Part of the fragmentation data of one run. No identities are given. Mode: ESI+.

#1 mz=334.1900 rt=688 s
317.2248 100.0%;
316.2966 60.0%;
169.1641 30.6%;
113.0471 23.9%;
171.1376 19.9%;
109.0638 18.6%;
157.1694 15.7%;
149.0829 14.5%;
99.0952 13.1%;
215.1416 12.1%;
125.0808 11.8%;
299.2533 11.4%;
274.2626 11.2%;
298.2960 10.4%;
271.2688 8.7%;
257.1967 8.4%;
306.3579 8.2%;
276.2331 7.8%;
167.1523 7.8%;
185.2208 7.6%;
155.1532 6.2%;
204.0607 5.7%

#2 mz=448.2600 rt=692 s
431.2379 100.0%;
430.3976 50.3%;
318.1832 38.3%;
413.3859 26.1%;
169.1036 25.3%;
429.4398 20.2%;
141.1313 19.2%;
115.0695 18.4%;
388.1949 18.4%;
371.1666 15.8%;
123.0623 15.8%;
99.1371 15.6%;
157.0638 15.1%;
403.3615 13.6%;
439.7463 12.9%;
181.0180 12.7%;
412.7238 12.6%;
204.1897 12.5%;
109.1415 12.3%;
290.2575 10.8%;
113.1197 10.7%;
289.2593 9.2%

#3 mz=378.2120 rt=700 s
360.3618 100.0%;
361.2720 60.5%;
115.0897 43.0%;
157.1133 42.1%;
99.0875 41.3%;
248.1658 33.7%;
97.1226 33.4%;
123.1143 27.7%;
113.1511 24.4%;
111.1199 23.5%;
141.1049 22.0%;
318.1787 19.3%;
343.2851 18.0%;
315.2654 14.6%;
332.2662 12.1%;
139.1776 11.0%;
342.3300 10.5%;
320.3154 10.3%;
142.1317 9.4%;
151.2003 9.0%;
231.2259 8.2%;
203.2232 8.2%

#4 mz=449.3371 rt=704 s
431.3772 100.0%;
389.3467 22.8%;
432.2549 18.7%;
391.2959 14.9%;
361.2550 12.4%;
335.1543 11.9%;
349.1744 10.2%;
403.3855 9.5%;
319.3206 8.9%;
413.3834 8.4%;
430.7155 7.5%;
295.2434 7.4%;
291.2708 6.4%;
305.2892 5.8%;
440.4405 5.0%;
414.3249 5.0%;
321.3480 4.8%;
169.1259 4.7%;
318.2897 4.4%;
333.2871 4.4%;
239.1659 4.4%;
277.3279 4.4%

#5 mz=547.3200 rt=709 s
529.5288 100.0%;
530.3471 34.2%;
528.5706 24.1%;
487.2095 17.4%;
417.2270 14.3%;
489.3890 11.2%;
459.4224 9.9%;
511.6111 9.1%;
473.3639 7.3%;
501.3990 7.0%;
512.3757 6.8%;
295.2051 6.5%;
359.2370 5.7%;
403.3647 5.3%;
538.0974 5.1%;
447.1790 5.1%;
415.3083 4.8%;
503.2744 4.5%;
502.5739 4.4%;
491.1905 4.3%;
510.7509 4.3%;
536.2695 4.3%

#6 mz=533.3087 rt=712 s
515.3799 100.0%;
524.8671 28.6%;
516.3802 27.9%;
497.4397 22.2%;
473.3458 21.4%;
403.2875 11.7%;
475.4157 9.7%;
459.1882 9.0%;
498.3575 8.7%;
445.2602 7.7%;
391.4283 6.9%;
487.4943 6.9%;
343.2230 6.7%;
471.4747 5.1%;
489.4455 4.9%;
401.2878 4.9%;
521.9637 4.7%;
377.3065 4.7%;
345.2772 4.6%;
433.4312 4.6%;
419.3304 4.6%;
472.6943 4.5%

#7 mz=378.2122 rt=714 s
360.3917 100.0%;
99.0779 78.6%;
361.2942 75.0%;
157.1098 45.7%;
113.0486 44.5%;
115.0555 42.4%;
141.1395 38.7%;
123.1000 30.2%;
248.2141 29.8%;
343.2989 28.3%;
111.0925 24.9%;
359.3514 24.2%;
342.3946 21.1%;
318.2682 18.5%;
139.1777 17.4%;
85.1200 16.7%;
101.0371 16.2%;
142.1279 12.5%;
231.1260 12.4%;
137.1465 12.1%;
334.3564 11.4%;
171.2014 9.6%

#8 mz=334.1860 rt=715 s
317.2134 100.0%;
316.2476 65.7%;
113.0408 24.9%;
169.1369 22.9%;
115.1439 20.7%;
171.1429 19.9%;
299.2094 18.9%;
157.1193 17.8%;
99.1357 15.9%;
274.2712 15.0%;
149.1427 14.9%;
141.0939 12.9%;
215.2344 12.2%;
111.1512 12.2%;
155.1029 10.0%;
204.1521 8.3%;
167.1553 8.1%;
131.0654 7.2%;
125.1450 7.1%;
257.1448 6.6%;
183.0681 6.2%;
187.0267 6.2%

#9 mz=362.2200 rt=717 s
345.1723 100.0%;
344.2569 30.3%;
99.0221 16.2%;
113.1052 14.8%;
157.0970 12.4%;
101.0794 10.4%;
115.1218 9.9%;
327.2663 8.9%;
123.0704 6.8%;
343.3855 6.7%;
302.3121 6.6%;
232.0895 6.5%;
132.0767 5.4%;
141.1301 5.3%;
295.2159 5.3%;
95.1096 5.3%;
215.1519 5.0%;
181.1470 4.6%;
111.1485 4.5%;
136.9816 4.3%

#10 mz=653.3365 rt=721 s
653.3373 100.0%;
597.2751 55.8%;
283.1099 11.3%;
541.2120 10.3%;
367.2038 8.7%;
311.1411 8.4%;
337.1931 5.6%;
281.1304 4.7%;
227.0472 3.0%;
447.1700 3.0%;
313.1204 2.8%;
229.0990 2.7%;
297.1252 2.3%

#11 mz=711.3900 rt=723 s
653.3699 100.0%;
581.3144 16.5%;
693.5679 13.9%;
651.4082 10.0%;
694.5125 7.4%;
667.4105 6.7%;
692.8768 6.6%;
523.3724 6.0%;
637.3050 5.5%;
623.4651 5.2%;
309.1966 5.1%;
467.3367 4.8%;
409.2260 4.7%;
423.2285 4.6%;
509.4055 4.3%;
437.2888 4.3%;
252.9969 4.2%;
553.3287 4.2%;
341.3766 4.1%;
465.2173 4.1%

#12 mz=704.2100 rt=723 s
669.0816 100.0%;
447.1703 42.5%;
686.5077 26.3%;
445.1395 25.7%;
687.4464 21.3%;
431.1618 18.5%;
446.0809 18.3%;
373.0250 17.5%;
297.1030 13.6%;
372.0389 13.4%;
371.1443 11.5%;
299.1035 10.3%;
685.5527 9.6%;
695.2548 9.4%;
223.1277 8.8%;
430.1230 8.3%;
429.1885 8.2%;
646.4290 6.6%;
357.1990 6.1%;
225.0042 6.1%;
464.8957 6.0%;
653.1821 6.0%

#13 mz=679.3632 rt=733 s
662.6685 100.0%;
549.3328 90.7%;
661.4910 73.7%;
535.3745 61.9%;
591.3846 61.0%;
617.2267 51.0%;
581.4712 46.7%;
537.3799 45.1%;
660.5717 35.6%;
619.5543 33.8%;
665.5317 27.4%;
365.3105 26.1%;
325.2334 25.8%;
447.5456 24.2%;
319.1539 24.0%;
590.7232 23.4%;
449.2665 23.0%;
307.2967 19.6%;
564.5962 19.2%;
433.3236 17.6%;
533.3678 16.5%;
329.1858 15.9%

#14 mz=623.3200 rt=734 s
623.3173 100.0%;
434.1582 77.9%;
433.1545 54.9%;
435.1605 11.3%;
147.1171 9.4%;
244.9978 9.2%;
377.0918 8.6%;
378.0954 8.2%;
148.1204 4.7%;
295.1096 4.6%;
296.1130 4.1%;
321.0290 4.0%;
189.1640 3.9%;
566.2514 3.8%;
239.0471 3.1%

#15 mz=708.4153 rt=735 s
621.3701 100.0%;
691.4911 47.1%;
578.6758 18.7%;
690.6114 17.3%;
689.5862 11.4%;
387.2894 9.3%;
622.4711 9.1%;
335.0382 9.1%;
422.2616 9.0%;
670.8682 8.8%;
403.4869 8.2%;
606.1013 8.1%;
650.4684 7.9%;
169.1053 7.8%;
588.7805 7.5%;
648.4557 7.1%;
518.2244 7.0%;
649.3615 6.9%;
505.4487 6.3%;
339.0383 6.2%;
647.0386 5.9%;
608.5283 5.8%

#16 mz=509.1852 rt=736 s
453.1300 100.0%;
223.0483 12.8%;
279.1026 8.4%;
397.0645 5.1%

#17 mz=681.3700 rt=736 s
622.4211 100.0%;
621.5453 40.2%;
663.6182 28.3%;
500.6060 25.8%;
551.4135 17.3%;
262.1693 16.3%;
501.5285 15.6%;
518.5416 13.0%;
437.3394 12.9%;
623.3884 9.8%;
479.2318 8.8%;
639.4338 8.7%;
672.2543 8.4%;
519.6030 8.3%;
549.3697 7.3%;
325.2030 7.1%;
507.2203 7.0%;
367.1729 6.5%;
495.4272 6.4%;
535.4156 6.1%;
593.4404 6.1%;
620.3819 5.4%

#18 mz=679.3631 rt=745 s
661.4856 100.0%;
662.5556 70.7%;
549.4034 52.9%;
619.3356 48.2%;
621.1826 30.2%;
489.3585 27.9%;
660.7726 24.4%;
563.4604 23.2%;
377.3142 20.8%;
633.4124 19.9%;
605.5054 19.2%;
491.2999 18.2%;
591.4130 17.4%;
565.3826 16.9%;
391.4449 16.8%;
479.5083 16.1%;
643.8636 15.7%;
309.3568 15.2%;
603.5825 14.9%;
435.3550 14.5%;
411.3109 14.2%;
668.0389 14.1%

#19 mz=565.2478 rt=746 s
509.2141 100.0%;
547.4659 29.2%;
335.1319 18.2%;
548.4767 9.5%;
271.1995 9.0%;
279.1153 6.8%;
546.5316 6.7%;
453.0975 6.0%;
505.2581 5.4%;
435.2589 4.4%;
507.3822 4.3%

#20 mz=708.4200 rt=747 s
690.5035 100.0%;
691.4655 63.3%;
650.4153 36.7%;
648.4052 30.8%;
578.3839 22.6%;
664.4277 21.9%;
577.5210 21.9%;
672.2418 19.8%;
689.6663 18.5%;
673.4414 16.7%;
647.6899 16.5%;
575.3591 16.1%;
663.5817 16.1%;
633.7640 15.7%;
662.5084 15.0%;
587.3155 14.9%;
649.3882 14.8%;
620.4567 14.6%;
619.4518 13.8%;
700.1401 13.8%;
536.3777 12.3%;
329.3632 11.6%

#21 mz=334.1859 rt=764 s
317.1335 100.0%;
316.1915 71.2%;
101.0782 38.8%;
171.1049 33.8%;
97.0728 32.8%;
157.1273 27.3%;
115.1277 21.6%;
274.0964 20.2%;
99.1305 19.8%;
123.1128 18.1%;
113.0705 17.7%;
109.1506 15.0%;
169.1398 14.4%;
299.2416 14.0%;
148.9678 13.6%;
215.1960 13.5%;
131.0474 13.4%;
111.0271 13.0%;
167.1259 9.9%;
292.2603 8.7%;
181.1223 6.7%;
306.2886 6.4%

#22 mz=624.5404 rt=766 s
467.3792 100.0%;
327.2314 51.6%;
607.5529 24.3%;
273.2518 8.8%;
221.1282 6.2%;
606.6796 5.9%;
177.2023 5.7%;
133.0600 4.8%

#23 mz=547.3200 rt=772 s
529.4902 100.0%;
530.3968 38.3%;
528.5043 33.7%;
417.1509 24.3%;
487.2029 17.4%;
459.1052 12.2%;
489.3311 11.7%;
503.1846 10.4%;
512.3258 9.2%;
415.1613 8.2%;
511.5103 8.1%;
471.4442 6.1%;
357.3537 6.0%;
343.2623 5.7%;
510.9041 5.5%;
361.2336 5.5%;
500.7510 5.3%;
470.3024 5.1%;
291.2721 4.9%;
373.3330 4.8%;
389.3511 4.6%;
433.4181 4.6%

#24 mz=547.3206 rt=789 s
529.4933 100.0%;
530.4401 53.8%;
528.6349 24.3%;
417.3064 23.1%;
487.3239 22.0%;
489.3088 14.4%;
511.4991 12.3%;
538.8749 10.6%;
512.3378 10.3%;
459.4023 10.0%;
319.3140 7.2%;
303.1316 6.6%;
503.6038 6.6%;
501.5194 6.4%;
357.2458 6.2%;
470.4635 5.8%;
389.3369 5.3%;
447.3857 5.1%;
453.3625 4.8%;
473.3924 4.7%;
485.4554 4.7%;
415.3451 4.7%

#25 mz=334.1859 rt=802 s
317.2520 100.0%;
316.3203 62.4%;
97.0982 38.1%;
101.0988 32.6%;
171.2044 30.1%;
115.0883 29.7%;
113.1276 28.5%;
169.1184 27.7%;
99.0825 23.2%;
157.0573 19.0%;
299.1941 17.1%;
215.1880 16.9%;
149.1038 15.5%;
125.1091 14.1%;
123.0491 13.9%;
167.1427 13.8%;
111.1025 13.2%;
131.0642 12.9%;
141.1376 12.5%;
109.1184 10.1%;
288.2999 9.1%;
155.1835 8.9%

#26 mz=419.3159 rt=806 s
275.0926 100.0%;
127.1610 72.9%;
419.3186 55.5%;
401.3017 35.5%;
293.1393 29.4%;
85.0982 20.7%;
402.1850 10.4%;
261.1744 9.6%;
71.0700 8.2%;
359.1117 7.7%;
289.2742 7.6%;
113.1344 7.4%;
149.0609 7.2%;
363.2807 6.2%;
331.2842 6.1%;
383.2626 4.4%

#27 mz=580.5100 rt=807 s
562.4592 100.0%;
423.3176 65.3%;
283.1654 33.0%;
563.4497 18.7%;
184.0759 18.0%

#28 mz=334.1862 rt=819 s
317.1246 100.0%;
316.2058 64.2%;
97.0706 31.3%;
101.0609 29.5%;
169.0323 29.2%;
113.1096 23.4%;
99.0164 15.1%;
171.1479 15.1%;
274.2910 15.0%;
115.1457 13.9%;
166.9939 13.5%;
215.0814 12.9%;
149.0967 12.5%;
299.1612 12.1%;
123.0707 12.0%;
276.1911 11.9%;
271.0074 10.6%;
157.1135 10.4%;
298.2261 9.5%;
125.1657 9.3%;
109.1450 8.9%;
204.1809 7.3%

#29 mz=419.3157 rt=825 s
275.0889 100.0%;
127.0875 66.4%;
419.3095 61.4%;
401.3197 34.7%;
293.1398 21.5%;
85.1074 20.2%;
402.2457 12.1%;
359.2653 10.5%;
149.0016 8.7%;
261.1124 8.6%;
289.1487 8.6%;
113.0968 7.0%;
363.2897 6.8%;
331.2852 6.4%;
383.3286 4.4%

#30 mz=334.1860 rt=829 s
317.1972 100.0%;
316.2269 49.2%;
97.1136 28.8%;
101.0866 26.3%;
115.0847 24.6%;
169.1894 24.2%;
113.0889 21.4%;
99.1096 20.5%;
171.1196 20.0%;
299.1978 17.1%;
109.0827 16.2%;
157.1329 14.9%;
274.2185 14.8%;
123.0735 13.0%;
215.1511 11.6%;
111.1257 10.4%;
131.1032 10.3%;
167.0989 9.7%;
139.0970 8.3%;
288.1676 8.2%;
271.2787 7.6%;
298.2805 7.6%

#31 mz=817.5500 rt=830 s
283.0034 100.0%;
535.5199 28.5%;
557.5069 27.1%;
799.4574 8.0%;
575.4639 6.0%;
687.5162 5.5%;
800.5607 4.4%

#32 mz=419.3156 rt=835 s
275.1470 100.0%;
419.3192 97.5%;
127.1618 71.4%;
401.3031 62.4%;
293.1452 30.9%;
85.0893 21.7%;
148.9749 17.2%;
402.2287 15.1%;
359.2351 15.0%;
289.1238 13.0%;
383.2049 10.9%;
363.2333 10.4%;
261.1703 9.6%;
331.3484 8.4%;
307.2934 7.6%;
274.3457 7.4%;
321.2625 5.9%;
141.1747 5.7%;
361.3096 5.6%;
279.2176 5.1%;
317.2018 4.9%;
195.1605 4.7%

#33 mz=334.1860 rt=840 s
317.2287 100.0%;
316.2535 76.5%;
113.1235 33.2%;
171.2141 30.2%;
97.1185 29.9%;
169.1553 26.5%;
115.0573 25.9%;
123.1572 22.7%;
274.2374 21.8%;
149.1420 17.7%;
167.1760 16.2%;
109.1197 15.9%;
306.3506 15.9%;
157.1418 14.7%;
215.1927 14.2%;
299.2733 13.9%;
111.1224 12.2%;
289.2924 11.7%;
131.1301 11.2%;
267.2273 8.0%;
257.1375 7.4%;
292.2616 7.3%

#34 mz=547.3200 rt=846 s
529.4788 100.0%;
530.2943 42.0%;
528.6071 24.1%;
417.2737 23.9%;
487.3683 20.1%;
489.3933 18.3%;
459.4259 15.8%;
538.6710 15.4%;
512.4957 12.6%;
511.4017 10.9%;
503.4652 8.4%;
285.2868 7.8%;
403.2668 7.2%;
447.3167 7.0%;
305.1973 6.7%;
399.0457 6.4%;
485.5367 6.3%;
473.4736 5.7%;
283.2745 5.7%;
361.3438 5.7%;
341.2498 5.6%;
501.2715 5.3%

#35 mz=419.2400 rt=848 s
275.1757 100.0%;
401.2336 74.9%;
127.1088 66.6%;
293.1584 29.7%;
149.1165 26.7%;
85.1173 20.6%;
402.2166 16.9%;
359.2804 14.2%;
363.1495 13.4%;
289.1994 12.6%;
331.2696 12.3%;
261.1719 8.9%;
361.3305 8.9%;
383.4614 7.0%;
373.4040 6.9%;
113.1041 6.4%;
195.1840 5.8%;
375.3172 5.8%;
279.3064 5.2%;
141.1660 4.5%;
99.1278 4.5%;
265.2888 4.4%

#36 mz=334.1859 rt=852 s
317.1934 100.0%;
316.2128 66.3%;
169.1561 23.8%;
215.1087 19.1%;
113.0788 17.8%;
109.0901 17.6%;
306.3436 17.1%;
149.1508 16.7%;
171.1402 14.0%;
299.1992 13.5%;
111.1430 13.1%;
157.1510 13.0%;
298.2104 12.0%;
167.0678 11.8%;
139.1003 10.0%;
274.3268 8.5%;
257.2929 8.1%;
225.2687 7.9%;
131.0672 7.9%;
260.2161 6.8%;
204.2617 6.6%;
127.1422 6.4%

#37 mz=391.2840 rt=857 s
148.9884 100.0%;
280.1534 85.0%;
374.3185 68.9%;
375.2570 62.4%;
113.0754 47.7%;
279.1691 47.4%;
149.9986 46.5%;
262.1284 26.0%;
357.3118 23.3%;
167.0950 22.6%;
157.1262 17.2%;
114.0736 16.1%;
332.3246 14.4%;
123.1673 12.6%;
99.0307 12.2%;
329.1609 11.1%;
261.2038 10.1%;
97.0365 9.6%;
373.4265 9.6%;
168.0869 9.6%;
195.1797 9.4%;
115.1159 9.4%

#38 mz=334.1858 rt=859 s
317.2094 100.0%;
316.2496 82.3%;
171.1320 40.1%;
97.0694 34.0%;
101.1190 31.9%;
157.1609 25.6%;
299.1858 24.1%;
115.0607 23.3%;
169.1978 22.9%;
167.1605 22.6%;
113.0595 22.4%;
99.0838 16.4%;
215.1050 16.1%;
111.0689 15.4%;
149.1249 14.4%;
109.0596 13.6%;
125.0683 13.0%;
187.1458 12.0%;
267.2043 11.2%;
288.2636 11.0%;
123.0878 10.0%;
137.1402 9.3%

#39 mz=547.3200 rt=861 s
529.4649 100.0%;
530.3763 54.9%;
528.5840 37.7%;
417.3324 24.5%;
489.0728 23.2%;
487.3206 23.1%;
512.3566 13.8%;
459.3596 12.1%;
503.4312 11.4%;
511.2852 10.0%;
305.1945 8.5%;
501.4814 8.4%;
515.6060 7.8%;
447.2661 7.3%;
435.4675 7.1%;
341.1770 6.2%;
485.4915 6.1%;
443.4575 6.0%;
473.3909 5.8%;
516.6501 5.7%;
433.4102 5.5%;
538.2444 5.4%

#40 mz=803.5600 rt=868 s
219.1957 100.0%;
220.1723 77.2%;
786.6480 60.2%;
785.8121 22.6%;
221.1515 18.8%;
730.0346 9.6%;
730.7167 9.3%;
784.7101 6.3%;
203.1430 5.5%

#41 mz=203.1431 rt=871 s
175.1795 100.0%;
143.0163 93.9%;
161.0863 90.1%;
185.2161 80.0%;
147.1431 35.6%;
145.1120 30.9%;
157.0878 30.1%;
121.1224 20.0%;
133.1264 10.8%;
162.0893 9.7%;
186.2267 8.9%;
54.9117 5.4%;
135.0331 5.2%;
83.1131 4.2%

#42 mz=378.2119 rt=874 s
360.2362 100.0%;
361.2455 70.5%;
99.0814 55.6%;
157.1243 49.2%;
248.0956 35.6%;
115.1081 34.0%;
141.1812 26.5%;
113.1354 23.2%;
123.1504 23.2%;
318.2612 22.3%;
359.2696 19.9%;
343.1850 19.5%;
289.3586 15.7%;
95.1069 15.7%;
109.1479 13.9%;
159.1681 13.4%;
139.1568 11.4%;
315.0718 11.2%;
171.0363 10.8%;
231.2432 9.9%;
127.1497 9.0%;
195.1901 8.9%

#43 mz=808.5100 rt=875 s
589.3921 100.0%;
588.4064 39.9%;
370.2177 35.0%;
371.2029 23.9%;
590.3645 23.2%;
241.1869 6.3%

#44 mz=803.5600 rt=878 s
219.1951 100.0%;
220.1865 75.8%;
786.6508 56.3%;
785.8187 21.7%;
221.1513 17.7%;
730.5950 10.6%;
729.5995 7.7%;
784.5147 6.5%;
203.1972 5.4%;
204.1664 4.3%

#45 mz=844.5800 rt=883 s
826.6966 100.0%;
827.4838 51.2%;
784.4585 40.1%;
732.8541 35.1%;
785.5858 31.3%;
714.5099 24.6%;
724.5767 17.1%;
756.6945 15.7%;
628.6019 15.6%;
808.6909 14.3%;
786.5853 13.8%;
759.4563 12.6%;
709.6376 11.6%;
502.9880 11.6%;
671.5660 11.4%;
486.3755 10.6%;
452.9679 10.0%;
324.1910 9.9%;
757.8494 9.5%;
444.2885 9.3%;
653.4770 9.1%;
183.9960 8.9%

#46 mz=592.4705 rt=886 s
592.4747 100.0%;
575.4410 29.2%;
574.5592 23.4%;
583.9106 9.3%;
557.4100 8.7%;
573.8710 8.5%;
462.3494 6.7%;
532.4673 6.4%;
534.4574 6.2%;
556.6531 6.1%;
533.4323 5.8%;
536.3737 5.8%;
515.4448 4.1%;
419.1888 3.8%;
404.1516 3.7%;
529.4070 3.2%;
531.7610 2.9%;
530.4667 2.9%;
560.6010 2.7%;
215.1727 2.6%;
184.1445 2.5%;
460.2334 2.4%

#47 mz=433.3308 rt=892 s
275.1177 100.0%;
289.1294 86.4%;
141.1315 73.9%;
127.1354 66.2%;
415.3618 43.2%;
416.2744 40.2%;
293.2191 19.4%;
307.1968 18.2%;
149.0267 16.5%;
373.1385 8.9%;
165.1407 5.9%;
414.5000 5.9%;
375.2643 5.1%;
345.2537 4.9%;
323.0887 4.8%;
321.1537 4.5%;
387.2821 4.2%;
397.3769 4.1%

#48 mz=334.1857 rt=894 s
317.1413 100.0%;
316.1294 70.7%;
171.0929 26.8%;
99.1293 24.5%;
274.2354 22.4%;
101.0825 21.9%;
169.1045 20.1%;
113.1102 17.9%;
157.0311 16.6%;
115.1039 15.8%;
123.1507 15.1%;
109.1391 13.8%;
131.0753 13.7%;
215.2195 12.7%;
167.0560 12.6%;
299.2970 11.7%;
204.1388 9.9%;
298.2231 9.8%;
95.1103 9.5%;
111.0984 9.3%;
141.1290 8.4%;
149.1885 7.8%

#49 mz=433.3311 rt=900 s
275.1220 100.0%;
289.1559 85.7%;
141.1230 71.1%;
127.0842 50.7%;
416.3307 40.0%;
415.3516 40.0%;
85.1202 32.7%;
307.1924 20.0%;
149.0273 19.5%;
293.2320 15.8%;
373.3127 8.9%;
398.2014 6.7%;
375.2663 6.3%;
387.3495 5.3%;
414.5022 4.6%;
320.7975 4.1%

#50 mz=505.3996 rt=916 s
487.3976 100.0%;
488.4140 47.7%;
445.3793 21.6%;
417.2172 20.5%;
497.0702 15.2%;
447.4067 11.3%;
470.2757 9.7%;
459.4739 9.2%;
375.2835 8.4%;
431.2651 8.2%;
443.4565 8.0%;
283.1692 7.3%;
429.3456 7.1%;
391.2534 6.7%;
373.3542 6.5%;
461.4076 6.1%;
444.7362 5.6%;
405.2926 5.5%;
295.0578 5.5%;
349.3434 5.2%;
277.2227 5.2%;
361.2922 5.1%

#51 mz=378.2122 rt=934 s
360.3203 100.0%;
98.9999 46.0%;
361.1763 43.5%;
369.2531 34.1%;
114.9507 34.0%;
123.0235 33.9%;
157.1427 32.0%;
97.1122 28.0%;
113.1126 26.7%;
141.0293 25.5%;
318.1201 23.2%;
101.0683 21.7%;
369.8642 21.5%;
248.2105 19.9%;
359.3315 19.0%;
343.1497 15.9%;
320.3909 14.6%;
111.1071 12.0%;
159.1458 11.8%;
171.1302 10.8%;
137.1156 10.4%;
289.2635 9.4%

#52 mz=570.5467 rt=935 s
272.2669 100.0%;
225.1911 47.6%;
553.4119 25.7%;
254.2701 20.2%;
496.5419 13.2%;
135.0700 6.2%;
552.5620 5.9%;
149.1246 5.0%;
137.1112 4.7%;
123.1029 4.6%

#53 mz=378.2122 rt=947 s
360.2919 100.0%;
361.2233 56.8%;
99.0839 43.1%;
157.1347 38.9%;
115.0348 37.1%;
97.0796 36.7%;
113.0652 25.3%;
248.2250 25.1%;
141.0479 23.1%;
101.1166 22.7%;
123.1100 21.6%;
318.2415 18.7%;
142.1514 15.9%;
343.3664 15.3%;
342.3468 10.8%;
137.1491 10.2%;
320.2791 9.7%;
332.3875 9.7%;
293.3305 9.2%;
311.3018 8.7%;
280.0007 7.0%;
231.1715 7.0%

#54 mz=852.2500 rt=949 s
817.2679 100.0%;
816.6065 27.1%;
355.1186 19.5%;
357.1064 17.6%;
283.0111 17.3%;
356.1714 11.9%;
447.1346 10.2%;
579.1865 8.6%;
505.1566 8.2%;
445.1164 7.9%;
371.1215 7.9%;
792.6166 6.7%;
431.1671 6.2%;
373.1651 5.9%;
372.1781 5.0%;
429.1259 5.0%;
570.6881 4.9%;
503.1709 4.8%;
504.1993 4.7%;
592.6318 4.7%;
281.1295 4.4%;
446.1467 4.3%

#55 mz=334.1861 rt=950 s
316.2471 100.0%;
317.2178 88.9%;
101.0879 33.9%;
97.1251 27.8%;
171.1087 27.2%;
115.1092 25.9%;
169.0793 23.2%;
113.0526 21.8%;
299.1941 18.7%;
167.0972 18.1%;
109.1348 17.2%;
274.2588 17.2%;
99.0766 17.1%;
149.0742 16.8%;
157.0799 16.1%;
111.1387 16.0%;
123.0521 16.0%;
215.1595 15.7%;
153.1335 12.6%;
154.9711 12.6%;
141.1471 11.5%;
125.1353 9.7%

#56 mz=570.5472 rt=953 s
272.3163 100.0%;
514.3259 60.6%;
225.2243 49.7%;
328.3806 15.9%;
496.5763 13.0%;
553.5149 11.1%;
513.3396 10.0%;
135.1360 7.7%;
458.2408 5.8%;
149.1036 5.7%;
207.2132 4.8%;
137.1340 4.7%

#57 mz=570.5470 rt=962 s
272.2801 100.0%;
225.2283 48.0%;
254.3030 18.1%;
328.3645 16.6%;
496.5898 10.8%;
135.0951 7.4%;
137.1313 5.7%;
149.0944 5.1%;
123.1585 4.4%

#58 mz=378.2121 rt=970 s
360.3007 100.0%;
361.2115 99.6%;
99.0892 49.4%;
157.1305 49.0%;
115.1382 40.2%;
97.0936 37.1%;
123.0713 34.3%;
141.0686 31.9%;
101.1363 28.1%;
359.3819 26.0%;
248.2352 25.2%;
113.0938 24.5%;
343.3461 21.9%;
318.2657 17.1%;
320.2479 14.9%;
142.1735 10.2%;
125.1492 10.1%;
159.1745 9.8%;
319.3118 9.5%;
334.2800 9.5%;
349.3166 9.4%;
290.2726 9.2%

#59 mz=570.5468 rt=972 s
272.3131 100.0%;
225.2093 48.8%;
553.4497 27.1%;
328.3387 14.3%;
254.3048 14.1%;
135.1167 7.1%;
271.3413 6.8%;
137.0876 6.7%;
552.3451 5.5%;
123.1227 5.3%;
149.1223 5.3%;
514.5273 4.7%;
121.0560 4.2%

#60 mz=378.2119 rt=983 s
361.2534 100.0%;
360.3305 89.1%;
99.0878 61.7%;
115.0400 51.9%;
97.0655 42.6%;
156.9781 38.1%;
113.1284 37.7%;
248.1941 30.8%;
101.1304 28.3%;
318.2375 24.9%;
343.3062 23.0%;
369.3343 21.4%;
123.0503 20.5%;
141.0994 20.3%;
159.1715 18.2%;
289.3276 16.5%;
274.2216 12.7%;
137.1723 8.8%;
139.1735 8.7%;
231.1487 8.6%;
295.3261 8.4%;
227.1999 8.3%

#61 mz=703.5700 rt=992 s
184.0706 100.0%;
185.0740 26.4%;
685.6490 11.9%;
186.0478 7.8%;
684.7048 7.5%

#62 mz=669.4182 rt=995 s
611.4608 100.0%;
311.3207 62.5%;
651.6230 54.3%;
539.2833 37.1%;
609.3270 33.6%;
283.2954 28.9%;
367.1599 27.5%;
425.2704 25.3%;
652.4760 23.4%;
651.0089 22.8%;
237.1212 21.2%;
593.4747 19.4%;
481.3914 19.0%;
581.4308 16.3%;
383.0912 16.2%;
610.8054 16.1%;
423.3463 15.6%;
439.3937 15.2%;
365.2156 14.6%;
537.3287 14.5%;
469.3716 14.2%;
312.2987 14.1%

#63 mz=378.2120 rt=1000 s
360.3569 100.0%;
361.2855 68.2%;
99.1351 47.4%;
248.2447 43.4%;
157.1044 36.2%;
115.1344 33.8%;
318.2534 30.9%;
113.1256 26.4%;
101.1291 25.6%;
141.1304 22.9%;
359.3744 22.0%;
123.1393 20.5%;
111.0921 19.2%;
343.0435 18.6%;
142.1712 18.2%;
319.2802 16.3%;
109.1287 12.7%;
280.2469 11.0%;
155.0100 9.3%;
169.2011 8.7%;
231.1169 8.6%;
311.1705 8.6%

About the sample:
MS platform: LTQ Velos ETD
Preparation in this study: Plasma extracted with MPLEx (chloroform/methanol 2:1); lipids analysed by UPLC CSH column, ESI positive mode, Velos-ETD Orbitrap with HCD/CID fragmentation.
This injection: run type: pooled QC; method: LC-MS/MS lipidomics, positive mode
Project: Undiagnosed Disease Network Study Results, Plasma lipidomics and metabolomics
